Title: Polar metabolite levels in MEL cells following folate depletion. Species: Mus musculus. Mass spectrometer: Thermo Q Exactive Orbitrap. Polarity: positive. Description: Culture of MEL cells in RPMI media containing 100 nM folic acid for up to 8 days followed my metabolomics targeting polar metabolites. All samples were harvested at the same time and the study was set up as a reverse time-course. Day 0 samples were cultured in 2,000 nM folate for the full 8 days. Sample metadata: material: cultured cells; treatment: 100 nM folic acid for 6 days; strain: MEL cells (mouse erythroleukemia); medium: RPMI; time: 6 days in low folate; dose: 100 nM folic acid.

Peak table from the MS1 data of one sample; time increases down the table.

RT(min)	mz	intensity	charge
4.52	702.539	6.4e4	-
4.52	814.630	6.2e4	-
4.52	296.258	5.9e4	-
4.52	274.201	5.9e4	-
4.52	306.300	5.7e4	-
4.54	260.185	5.5e4	-
4.57	290.153	6.6e5	1
4.57	138.034	5.5e5	-
4.57	196.083	4.3e5	-
4.57	178.072	1.8e5	-
4.57	324.091	1.2e5	-
4.57	154.097	1.2e5	-
4.57	368.153	1.0e5	-
4.57	416.050	9.9e4	-
4.57	221.115	9.9e4	-
4.57	311.269	7.0e4	-
4.57	171.186	6.8e4	-
4.57	211.169	6.2e4	-
4.57	267.195	5.7e4	-
4.57	217.082	5.6e4	-
4.57	190.126	5.5e4	-
4.57	74.060	5.4e4	-
4.57	295.154	5.4e4	-
4.59	166.073	5.9e5	-
4.59	210.133	4.4e5	-
4.59	240.071	2.1e5	-
4.59	218.139	1.7e5	-
4.59	146.118	1.6e5	-
4.59	291.172	1.4e5	-
4.59	117.081	1.2e5	-
4.59	193.108	1.1e5	-
4.59	184.133	1.0e5	-
4.59	267.077	9.5e4	-
4.59	115.087	8.0e4	-
4.59	248.149	7.7e4	-
4.59	111.055	7.1e4	-
4.59	137.046	6.5e4	-
4.59	193.159	6.5e4	-
4.59	721.592	6.4e4	-
4.59	796.619	5.9e4	-
4.61	129.105	7.4e5	-
4.64	114.066	2.8e5	-
4.64	186.196	7.4e4	-
4.64	180.102	7.4e4	-
4.64	117.091	7.2e4	-
4.64	268.103	5.8e4	-
4.64	280.162	5.8e4	-
4.66	708.512	3.3e5	-
4.66	355.216	7.9e4	-
4.66	243.206	7.6e4	-
4.66	158.137	6.8e4	-
4.66	173.129	5.8e4	-
4.66	282.150	5.5e4	-
4.66	168.065	5.4e4	-
4.69	118.082	2.5e5	-
4.69	361.173	2.1e5	-
4.69	139.067	2.1e5	-
4.69	282.982	8.8e4	-
4.69	136.087	8.1e4	-
4.69	182.190	6.6e4	-
4.69	720.552	5.8e4	-
4.69	246.170	5.4e4	-
4.69	454.419	7.6e4	-
4.71	336.195	2.4e5	1
4.71	162.998	2.3e5	-
4.71	116.053	2.0e5	-
4.71	193.083	1.8e5	-
4.71	112.087	1.6e5	-
4.71	328.173	1.4e5	-
4.71	116.079	1.1e5	-
4.71	227.103	6.2e4	-
4.71	149.082	5.9e4	-
4.76	182.094	3.1e5	-
4.76	289.055	2.9e5	-
4.76	166.078	1.8e5	-
4.76	226.082	1.3e5	-
4.76	176.104	1.3e5	-
4.76	346.160	9.9e4	-
4.76	190.126	6.8e4	-
4.76	283.190	6.2e4	-
4.76	373.242	5.7e4	-
4.76	756.551	5.3e4	-
4.78	334.113	3.4e5	-
4.78	234.982	2.7e5	-
4.78	267.008	2.6e5	-
4.78	358.201	1.5e5	-
4.78	73.076	1.3e5	-
4.78	98.071	1.2e5	-
4.78	247.166	1.2e5	-
4.78	101.071	1.1e5	-
4.78	228.123	1.0e5	-
4.78	145.097	9.7e4	-
4.78	148.025	8.9e4	-
4.78	780.551	8.7e4	-
4.78	100.112	8.1e4	-
4.78	193.108	7.9e4	-
4.78	275.232	7.0e4	-
4.78	288.113	6.6e4	-
4.78	360.311	6.5e4	-
4.78	137.065	6.1e4	-
4.78	279.093	5.7e4	-
4.78	141.066	5.6e4	-
4.78	304.175	5.4e4	-
4.81	166.093	2.1e5	-
4.81	168.090	1.4e5	-
4.81	140.082	1.4e5	-
4.81	247.091	1.3e5	-
4.81	258.074	1.3e5	-
4.81	245.026	1.2e5	-
4.81	311.148	1.2e5	-
4.81	152.082	9.4e4	-
4.81	648.462	8.2e4	-
4.81	180.102	6.8e4	-
4.81	359.204	6.7e4	-
4.81	296.045	6.5e4	-
4.81	340.348	6.3e4	-
4.81	308.185	6.0e4	-
4.83	227.139	5.7e5	-
4.83	176.121	2.2e5	-
4.83	357.249	1.7e5	1
4.83	227.085	1.4e5	-
4.83	212.164	1.1e5	-
4.83	70.065	1.0e5	-
4.83	84.509	8.7e4	-
4.83	302.232	8.7e4	-
4.83	160.153	8.3e4	-
4.83	411.178	8.1e4	-
4.83	211.200	7.7e4	-
4.83	195.088	7.4e4	-
4.83	184.133	7.4e4	-
4.83	266.091	5.9e4	-
4.83	243.103	5.7e4	-
4.86	166.079	3.2e5	-
4.86	176.105	2.4e5	-
4.86	277.199	1.2e5	-
4.86	391.218	1.2e5	-
4.86	240.142	9.8e4	-
4.86	166.143	9.5e4	-
4.86	257.152	8.2e4	-
4.86	678.505	7.0e4	-
4.86	190.086	6.5e4	-
4.86	370.152	5.7e4	-
4.86	84.508	5.7e4	-
4.86	720.554	5.7e4	-
4.88	774.598	9.3e4	-
4.88	186.196	8.9e4	-
4.88	308.043	8.5e4	-
4.88	158.137	8.2e4	-
4.88	255.087	8.2e4	-
4.88	199.049	7.1e4	-
4.88	336.105	5.9e4	-
4.88	264.144	5.8e4	-
4.88	360.238	5.4e4	-
4.90	353.120	3.9e5	-
4.90	111.081	3.9e5	-
4.90	103.054	3.0e5	-
4.90	149.060	2.8e5	-
4.90	140.079	2.7e5	-
4.90	210.050	2.7e5	-
4.90	220.077	2.3e5	-
4.90	178.118	2.2e5	-
4.90	169.084	2.0e5	-
4.90	131.049	1.7e5	-
4.90	410.174	1.7e5	-
4.90	420.201	1.4e5	-
4.90	112.095	1.3e5	-
4.90	251.981	1.3e5	-
4.90	174.107	1.2e5	-
4.90	114.073	1.2e5	-
4.90	118.065	1.1e5	-
4.90	748.612	1.0e5	-
4.90	692.557	1.0e5	-
4.90	91.743	9.9e4	-
4.90	570.457	9.9e4	-
4.90	772.583	8.9e4	-
4.90	83.060	8.7e4	-
4.90	246.134	8.4e4	-
4.90	308.117	8.3e4	-
4.90	98.096	8.1e4	-
4.90	228.232	8.0e4	-
4.90	404.217	7.9e4	-
4.90	512.415	7.6e4	-
4.90	77.038	7.2e4	-
4.90	796.620	5.7e4	-
4.90	86.060	5.7e4	-
4.90	354.284	5.6e4	-
4.90	306.190	5.6e4	-
4.90	260.070	5.6e4	-
4.90	503.420	5.6e4	1
4.90	445.312	5.5e4	-
4.93	128.101	7.9e5	-
4.93	125.071	4.1e5	-
4.93	158.090	2.3e5	-
4.93	167.083	2.0e5	-
4.93	576.410	1.4e5	-
4.93	73.076	1.2e5	-
4.93	747.571	1.0e5	-
4.93	809.587	9.3e4	-
4.93	811.668	7.8e4	-
4.93	421.335	7.6e4	-
